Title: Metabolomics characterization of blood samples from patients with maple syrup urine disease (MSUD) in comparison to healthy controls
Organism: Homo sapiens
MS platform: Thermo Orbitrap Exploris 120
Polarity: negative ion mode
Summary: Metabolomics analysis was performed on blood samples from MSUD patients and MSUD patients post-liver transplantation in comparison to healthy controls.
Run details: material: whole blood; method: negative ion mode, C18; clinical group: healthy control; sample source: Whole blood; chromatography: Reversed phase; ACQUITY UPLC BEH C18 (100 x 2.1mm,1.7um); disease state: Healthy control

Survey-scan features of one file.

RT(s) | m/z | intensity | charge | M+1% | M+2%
2 | 160.038 | 1.7e5 | - | - | -
3 | 89.024 | 2.8e5 | - | - | -
4 | 78.919 | 6.8e5 | - | - | -
4 | 80.917 | 6.8e5 | - | - | -
4 | 176.970 | 1.3e5 | - | - | -
4 | 159.939 | 2.0e5 | - | - | -
4 | 127.001 | 1.8e5 | 1 | 4 | -
4 | 126.965 | 8.0e5 | - | - | -
4 | 160.038 | 1.8e5 | - | - | -
5 | 80.917 | 6.8e5 | - | - | -
5 | 114.934 | 1.3e5 | - | - | -
5 | 117.929 | 3.3e5 | - | - | -
5 | 89.024 | 3.0e5 | - | - | -
5 | 114.934 | 1.4e5 | - | - | -
6 | 127.001 | 1.9e5 | - | - | -
6 | 160.038 | 1.8e5 | - | - | -
6 | 126.965 | 7.9e5 | - | - | -
7 | 80.917 | 7.1e5 | - | - | -
7 | 120.032 | 3.2e5 | - | - | -
7 | 166.994 | 1.3e5 | - | - | -
7 | 114.934 | 1.4e5 | - | - | -
8 | 78.919 | 6.9e5 | - | - | -
8 | 100.934 | 2.1e5 | - | - | -
8 | 147.959 | 1.4e5 | - | - | -
9 | 78.919 | 6.8e5 | - | - | -
9 | 141.017 | 5.6e5 | - | - | -
9 | 93.021 | 1.7e5 | - | - | -
10 | 126.965 | 7.7e5 | - | - | -
10 | 176.950 | 1.2e5 | - | - | -
10 | 120.032 | 3.4e5 | - | - | -
10 | 100.934 | 2.0e5 | - | - | -
10 | 75.009 | 1.5e5 | - | - | -
10 | 118.927 | 9.0e4 | - | - | -
11 | 216.854 | 5.2e5 | - | - | -
11 | 66.010 | 1.5e5 | - | - | -
11 | 166.994 | 1.3e5 | - | - | -
11 | 163.953 | 7.2e4 | - | - | -
12 | 78.919 | 6.6e5 | - | - | -
12 | 127.001 | 1.9e5 | - | - | -
12 | 160.936 | 6.5e5 | - | - | -
12 | 120.032 | 3.3e5 | - | - | -
12 | 100.934 | 2.2e5 | - | - | -
13 | 127.001 | 1.8e5 | - | - | -
13 | 66.010 | 1.7e5 | - | - | -
13 | 160.038 | 2.1e5 | - | - | -
14 | 100.934 | 2.2e5 | - | - | -
14 | 93.021 | 1.9e5 | - | - | -
15 | 126.965 | 7.8e5 | - | - | -
15 | 93.021 | 1.7e5 | - | - | -
15 | 80.917 | 7.0e5 | - | - | -
15 | 141.017 | 6.2e5 | - | - | -
15 | 160.038 | 1.9e5 | - | - | -
15 | 176.950 | 1.2e5 | - | - | -
16 | 127.001 | 1.8e5 | - | - | -
16 | 114.934 | 1.4e5 | - | - | -
17 | 66.010 | 1.7e5 | - | - | -
17 | 126.965 | 8.3e5 | - | - | -
17 | 75.009 | 1.5e5 | - | - | -
17 | 114.934 | 1.4e5 | - | - | -
17 | 161.046 | 1.2e5 | - | - | -
17 | 127.001 | 1.8e5 | - | - | -
18 | 120.032 | 3.7e5 | - | - | -
18 | 89.024 | 3.0e5 | - | - | -
18 | 174.955 | 3.1e5 | - | - | -
18 | 93.021 | 2.0e5 | - | - | -
18 | 141.017 | 6.0e5 | - | - | -
19 | 117.929 | 3.2e5 | - | - | -
19 | 100.934 | 2.4e5 | - | - | -
19 | 118.927 | 9.0e4 | - | - | -
19 | 141.017 | 6.3e5 | - | - | -
19 | 220.960 | 3.4e5 | - | - | -
19 | 127.001 | 2.0e5 | - | - | -
20 | 120.032 | 3.9e5 | - | - | -
20 | 100.934 | 2.0e5 | - | - | -
20 | 126.965 | 8.3e5 | - | - | -
21 | 80.917 | 7.2e5 | - | - | -
21 | 166.994 | 1.2e5 | - | - | -
21 | 176.950 | 1.2e5 | - | - | -
21 | 117.929 | 3.1e5 | - | - | -
21 | 93.021 | 2.0e5 | - | - | -
22 | 100.934 | 2.0e5 | - | - | -
22 | 75.009 | 1.5e5 | - | - | -
22 | 141.017 | 6.2e5 | - | - | -
23 | 66.010 | 1.7e5 | - | - | -
23 | 176.970 | 1.4e5 | - | - | -
23 | 207.942 | 6.1e4 | - | - | -
23 | 89.024 | 3.2e5 | - | - | -
23 | 78.919 | 6.9e5 | - | - | -
23 | 75.009 | 1.8e5 | - | - | -
24 | 321.870 | 4.7e5 | - | - | -
24 | 194.906 | 1.6e5 | - | - | -
24 | 316.779 | 1.2e5 | - | - | -
25 | 217.854 | 6.2e5 | 1 | 6 | -
25 | 320.872 | 4.7e5 | - | - | -
25 | 117.929 | 4.0e5 | - | - | -
25 | 380.893 | 3.6e5 | - | - | -
25 | 202.987 | 3.0e5 | - | - | -
25 | 438.914 | 2.8e5 | - | - | -
25 | 214.859 | 2.8e5 | - | - | -
25 | 235.979 | 2.0e5 | - | - | -
25 | 322.867 | 1.6e5 | - | - | -
25 | 218.852 | 1.3e5 | - | - | -
25 | 586.022 | 6.2e5 | - | - | -
25 | 93.021 | 2.4e5 | - | - | -
25 | 326.922 | 2.1e5 | - | - | -
25 | 143.916 | 1.5e5 | - | - | -
25 | 240.051 | 1.2e5 | - | - | -
25 | 270.986 | 1.2e5 | - | - | -
25 | 99.926 | 9.7e4 | - | - | -
25 | 159.939 | 5.3e5 | - | - | -
25 | 120.032 | 4.5e5 | - | - | -
25 | 286.934 | 3.5e5 | - | - | -
25 | 594.990 | 2.7e5 | - | - | -
25 | 697.009 | 2.5e5 | 1 | 35 | -
25 | 164.011 | 1.5e5 | - | - | -
25 | 678.039 | 1.4e5 | - | - | -
25 | 333.023 | 1.1e5 | - | - | -
25 | 121.030 | 7.4e4 | - | - | -
25 | 345.003 | 4.2e5 | 1 | 20 | -
25 | 350.996 | 3.6e5 | - | - | -
25 | 344.918 | 3.4e5 | - | - | -
25 | 432.934 | 2.4e5 | - | - | -
25 | 313.053 | 2.2e5 | - | - | -
25 | 696.012 | 2.0e5 | - | - | -
25 | 288.997 | 1.5e5 | - | - | -
25 | 488.045 | 1.5e5 | - | - | -
25 | 688.996 | 9.1e4 | - | - | -
25 | 368.999 | 6.2e4 | - | - | -
26 | 226.996 | 4.4e5 | - | - | -
26 | 246.941 | 4.2e5 | - | - | -
26 | 305.063 | 3.9e5 | - | - | -
26 | 78.958 | 3.5e5 | - | - | -
26 | 621.121 | 3.2e5 | - | - | -
26 | 66.238 | 2.9e5 | - | - | -
26 | 422.088 | 2.5e5 | - | - | -
26 | 156.945 | 2.1e5 | - | - | -
26 | 879.919 | 2.0e5 | 1 | 36 | -
26 | 506.055 | 1.9e5 | - | - | -
26 | 686.999 | 1.7e5 | - | - | -
26 | 267.900 | 1.3e5 | - | - | -
26 | 196.976 | 1.3e5 | - | - | -
26 | 374.943 | 1.2e5 | - | - | -
26 | 878.921 | 1.2e5 | - | - | -
26 | 451.030 | 8.1e4 | - | - | -
26 | 122.985 | 8.0e4 | - | - | -
26 | 148.965 | 7.9e4 | - | - | -
26 | 66.238 | 6.4e4 | - | - | -
26 | 273.073 | 7.3e5 | 1 | 12 | -
26 | 450.945 | 5.1e5 | - | - | -
26 | 304.079 | 3.8e5 | - | - | -
26 | 205.035 | 3.8e5 | - | - | -
26 | 289.068 | 2.9e5 | - | - | -
26 | 370.979 | 1.6e5 | - | - | -
26 | 418.030 | 1.6e5 | - | - | -
26 | 164.012 | 1.6e5 | - | - | -
26 | 352.968 | 1.4e5 | - | - | -
26 | 203.104 | 1.4e5 | - | - | -
26 | 241.012 | 1.1e5 | - | - | -
26 | 643.087 | 1.1e5 | - | - | -
26 | 88.040 | 9.5e4 | - | - | -
26 | 118.016 | 9.4e4 | - | - | -
26 | 201.088 | 8.1e4 | - | - | -
26 | 351.002 | 7.9e4 | - | - | -
26 | 72.771 | 6.7e5 | - | - | -
26 | 308.978 | 3.8e5 | - | - | -
26 | 906.051 | 3.6e5 | 1 | 49 | -
26 | 567.108 | 2.9e5 | - | - | -
26 | 687.997 | 2.7e5 | - | - | -
26 | 380.015 | 2.0e5 | - | - | -
26 | 905.053 | 1.7e5 | - | - | -
26 | 72.770 | 1.5e5 | - | - | -
26 | 285.911 | 1.4e5 | - | - | -
26 | 73.022 | 1.1e5 | - | - | -
26 | 176.926 | 1.0e5 | - | - | -
26 | 605.157 | 8.4e4 | - | - | -
26 | 259.057 | 7.6e4 | - | - | -
26 | 378.896 | 6.2e4 | - | - | -
27 | 374.997 | 4.4e5 | - | - | -
27 | 101.024 | 3.3e5 | - | - | -
27 | 280.919 | 2.8e5 | - | - | -
27 | 98.956 | 1.8e5 | - | - | -
27 | 499.105 | 1.3e5 | - | - | -
27 | 201.071 | 1.1e5 | - | - | -
27 | 71.122 | 8.2e4 | - | - | -
27 | 117.021 | 8.2e4 | - | - | -
27 | 162.030 | 7.3e4 | - | - | -
27 | 532.996 | 6.2e4 | - | - | -
27 | 122.023 | 5.8e4 | - | - | -
27 | 123.019 | 5.6e4 | - | - | -
27 | 160.025 | 7.0e5 | - | - | -
27 | 393.007 | 6.2e5 | - | - | -
27 | 298.930 | 5.3e5 | - | - | -
27 | 482.962 | 4.3e5 | - | - | -
27 | 114.933 | 3.7e5 | - | - | -
27 | 579.027 | 3.6e5 | 1 | 33 | -
27 | 232.939 | 3.3e5 | - | - | -
27 | 152.986 | 1.9e5 | - | - | -
27 | 350.001 | 1.7e5 | - | - | -
27 | 463.954 | 8.3e4 | - | - | -
27 | 318.512 | 6.1e5 | - | - | -
27 | 434.950 | 4.4e5 | - | - | -
27 | 71.014 | 3.8e5 | - | - | -
27 | 553.129 | 3.3e5 | - | - | -
27 | 247.057 | 2.9e5 | - | - | -
27 | 551.113 | 2.8e5 | - | - | -
27 | 479.092 | 2.7e5 | - | - | -
27 | 445.968 | 2.7e5 | - | - | -
27 | 369.894 | 1.9e5 | - | - | -
27 | 444.971 | 1.8e5 | - | - | -
27 | 369.876 | 1.8e5 | - | - | -
27 | 322.955 | 1.8e5 | - | - | -
27 | 174.013 | 1.5e5 | - | - | -
27 | 354.984 | 1.5e5 | - | - | -
27 | 521.103 | 1.0e5 | - | - | -
27 | 233.078 | 6.7e5 | - | - | -
27 | 423.022 | 6.5e5 | - | - | -
27 | 479.949 | 2.9e5 | - | - | -
27 | 287.922 | 2.7e5 | - | - | -
27 | 359.005 | 2.6e5 | - | - | -
27 | 147.959 | 1.9e5 | - | - | -
27 | 349.022 | 1.9e5 | - | - | -
27 | 422.026 | 1.7e5 | - | - | -
27 | 311.871 | 1.6e5 | - | - | -
27 | 517.999 | 1.5e5 | - | - | -
27 | 275.817 | 1.4e5 | - | - | -
27 | 289.996 | 1.1e5 | - | - | -
27 | 359.040 | 1.1e5 | - | - | -
27 | 103.004 | 9.7e4 | - | - | -
27 | 229.047 | 9.3e4 | - | - | -
27 | 508.987 | 7.9e4 | - | - | -
28 | 445.978 | 6.8e5 | - | - | -
28 | 444.980 | 6.5e5 | - | - | -
28 | 266.968 | 5.2e5 | - | - | -
28 | 638.031 | 3.8e5 | - | - | -
28 | 362.929 | 3.3e5 | - | - | -
28 | 446.975 | 2.7e5 | - | - | -
28 | 319.043 | 2.5e5 | - | - | -
28 | 356.999 | 2.3e5 | - | - | -
28 | 361.922 | 1.8e5 | - | - | -
28 | 349.054 | 1.5e5 | - | - | -
28 | 284.969 | 1.3e5 | - | - | -
28 | 210.029 | 1.1e5 | - | - | -
28 | 247.094 | 8.1e5 | - | - | -
28 | 229.012 | 7.0e5 | - | - | -
28 | 303.012 | 6.3e5 | - | - | -
28 | 140.012 | 5.5e5 | - | - | -
28 | 85.029 | 4.4e5 | - | - | -
28 | 300.049 | 3.6e5 | - | - | -
28 | 138.890 | 3.2e5 | - | - | -
28 | 160.038 | 2.5e5 | - | - | -
28 | 427.007 | 2.5e5 | - | - | -
28 | 177.040 | 2.2e5 | - | - | -
28 | 269.916 | 1.8e5 | - | - | -
28 | 243.028 | 1.3e5 | - | - | -
28 | 163.025 | 1.1e5 | - | - | -
28 | 286.934 | 7.0e5 | - | - | -
28 | 369.983 | 6.5e5 | - | - | -
28 | 99.926 | 6.1e5 | - | - | -
28 | 302.908 | 5.9e5 | - | - | -
28 | 193.035 | 5.6e5 | - | - | -
28 | 131.035 | 5.5e5 | - | - | -
28 | 161.046 | 5.4e5 | - | - | -
28 | 343.995 | 5.3e5 | - | - | -
28 | 87.009 | 5.0e5 | - | - | -
28 | 102.056 | 5.0e5 | - | - | -
28 | 75.009 | 3.9e5 | - | - | -
28 | 217.083 | 3.2e5 | - | - | -
28 | 171.006 | 2.7e5 | - | - | -
28 | 98.974 | 2.0e5 | - | - | -
28 | 171.041 | 1.8e5 | - | - | -
28 | 72.993 | 1.7e5 | - | - | -
28 | 204.004 | 8.3e5 | - | - | -
28 | 384.959 | 4.6e5 | - | - | -
28 | 370.980 | 1.6e5 | - | - | -
29 | 356.992 | 7.6e5 | - | - | -
29 | 112.897 | 6.5e5 | - | - | -
29 | 390.953 | 6.4e5 | - | - | -
29 | 253.023 | 5.1e5 | - | - | -
29 | 392.950 | 4.1e5 | - | - | -
29 | 374.979 | 3.9e5 | - | - | -
29 | 376.976 | 2.7e5 | - | - | -
29 | 498.877 | 7.3e5 | - | - | -
29 | 131.046 | 6.3e5 | - | - | -
29 | 442.916 | 6.0e5 | - | - | -
29 | 181.966 | 5.9e5 | - | - | -
29 | 500.874 | 5.7e5 | - | - | -
29 | 354.911 | 5.0e5 | - | - | -
29 | 446.815 | 4.8e5 | - | - | -
29 | 482.902 | 4.4e5 | - | - | -
29 | 274.905 | 4.3e5 | - | - | -
29 | 186.038 | 8.3e5 | - | - | -
29 | 468.862 | 8.2e5 | - | - | -
29 | 298.911 | 7.2e5 | - | - | -
29 | 206.010 | 7.1e5 | - | - | -
29 | 290.879 | 6.8e5 | - | - | -
29 | 298.950 | 6.8e5 | - | - | -
29 | 484.836 | 6.2e5 | - | - | -
29 | 280.979 | 6.2e5 | - | - | -
29 | 227.101 | 6.0e5 | - | - | -
29 | 306.853 | 5.9e5 | - | - | -
29 | 470.860 | 5.8e5 | - | - | -
29 | 120.928 | 5.6e5 | - | - | -
29 | 566.839 | 5.5e5 | - | - | -
29 | 213.086 | 5.5e5 | - | - | -
29 | 198.976 | 5.4e5 | - | - | -
29 | 486.834 | 5.2e5 | - | - | -
29 | 282.937 | 5.1e5 | - | - | -
29 | 74.025 | 5.0e5 | - | - | -
29 | 197.940 | 4.5e5 | - | - | -
29 | 364.940 | 4.1e5 | - | - | -
29 | 372.843 | 4.1e5 | - | - | -
29 | 620.897 | 3.7e5 | - | - | -
29 | 568.837 | 3.5e5 | - | - | -
29 | 524.917 | 3.4e5 | - | - | -
29 | 410.965 | 3.3e5 | - | - | -
29 | 380.953 | 3.2e5 | - | - | -
29 | 538.894 | 2.8e5 | - | - | -
29 | 462.917 | 2.6e5 | - | - | -
29 | 466.961 | 2.5e5 | - | - | -
29 | 284.934 | 2.1e5 | - | - | -
30 | 628.966 | 8.3e5 | - | - | -
30 | 396.888 | 8.0e5 | - | - | -
30 | 330.898 | 7.4e5 | - | - | -
30 | 148.980 | 7.2e5 | - | - | -
30 | 510.878 | 7.1e5 | - | - | -
30 | 476.933 | 7.1e5 | - | - | -
30 | 516.973 | 6.8e5 | - | - | -
30 | 606.858 | 6.7e5 | - | - | -
30 | 408.968 | 6.6e5 | - | - | -
30 | 522.919 | 6.1e5 | - | - | -
30 | 221.984 | 6.0e5 | - | - | -
30 | 478.891 | 6.0e5 | - | - | -
30 | 428.875 | 6.0e5 | - | - | -
30 | 486.962 | 5.9e5 | - | - | -
30 | 506.945 | 5.6e5 | - | - | -
30 | 592.881 | 5.5e5 | - | - | -
30 | 426.940 | 5.4e5 | - | - | -
30 | 630.902 | 5.4e5 | - | - | -
30 | 532.947 | 5.3e5 | - | - | -
30 | 398.885 | 4.9e5 | - | - | -
30 | 562.939 | 4.8e5 | - | - | -
30 | 156.028 | 4.7e5 | - | - | -
30 | 576.868 | 4.4e5 | - | - | -
30 | 314.885 | 4.4e5 | - | - | -
30 | 548.899 | 4.4e5 | - | - | -
30 | 452.920 | 4.3e5 | - | - | -
30 | 390.943 | 4.3e5 | - | - | -
30 | 382.911 | 4.3e5 | - | - | -
30 | 214.049 | 4.2e5 | - | - | -
30 | 600.913 | 4.1e5 | - | - | -
30 | 532.986 | 3.9e5 | - | - | -
30 | 422.930 | 3.8e5 | - | - | -
30 | 604.922 | 3.7e5 | - | - | -
30 | 524.855 | 3.6e5 | - | - | -
30 | 608.855 | 3.6e5 | - | - | -
30 | 534.923 | 3.6e5 | - | - | -
30 | 324.954 | 3.4e5 | - | - | -
30 | 702.899 | 3.3e5 | - | - | -
30 | 508.942 | 3.2e5 | - | - | -
30 | 202.012 | 3.2e5 | - | - | -
30 | 292.966 | 2.9e5 | - | - | -
30 | 582.813 | 2.8e5 | - | - | -
30 | 172.002 | 2.8e5 | - | - | -
30 | 300.908 | 2.8e5 | - | - | -
30 | 340.927 | 2.6e5 | - | - | -
30 | 308.940 | 2.4e5 | - | - | -
30 | 526.852 | 2.2e5 | - | - | -
30 | 316.882 | 2.1e5 | - | - | -
30 | 216.049 | 2.1e5 | - | - | -
30 | 216.028 | 8.3e5 | - | - | -
30 | 382.956 | 8.0e5 | - | - | -
30 | 128.960 | 7.4e5 | - | - | -
30 | 283.029 | 6.9e5 | - | - | -
30 | 186.017 | 6.7e5 | - | - | -
30 | 354.943 | 6.5e5 | - | - | -
30 | 436.906 | 6.2e5 | - | - | -
30 | 518.909 | 5.9e5 | - | - | -
30 | 213.049 | 5.7e5 | - | - | -
30 | 189.000 | 5.6e5 | - | - | -
30 | 164.954 | 5.6e5 | - | - | -
30 | 450.945 | 4.3e5 | - | - | -
30 | 381.006 | 4.3e5 | - | - | -
30 | 231.036 | 4.0e5 | - | - | -
30 | 203.021 | 3.8e5 | - | - | -
30 | 480.933 | 3.5e5 | - | - | -
30 | 229.023 | 2.5e5 | - | - | -
30 | 358.911 | 2.2e5 | - | - | -
30 | 365.032 | 1.5e5 | - | - | -
30 | 324.047 | 5.5e5 | - | - | -
30 | 246.039 | 5.3e5 | - | - | -
30 | 725.012 | 4.9e5 | - | - | -
30 | 693.065 | 4.1e5 | - | - | -
30 | 218.994 | 3.5e5 | - | - | -
30 | 298.114 | 8.3e5 | - | - | -
30 | 316.060 | 6.3e5 | - | - | -
30 | 435.031 | 6.2e5 | - | - | -
30 | 531.072 | 6.1e5 | - | - | -
30 | 306.067 | 4.8e5 | - | - | -
30 | 359.120 | 4.3e5 | - | - | -
30 | 240.952 | 4.1e5 | - | - | -
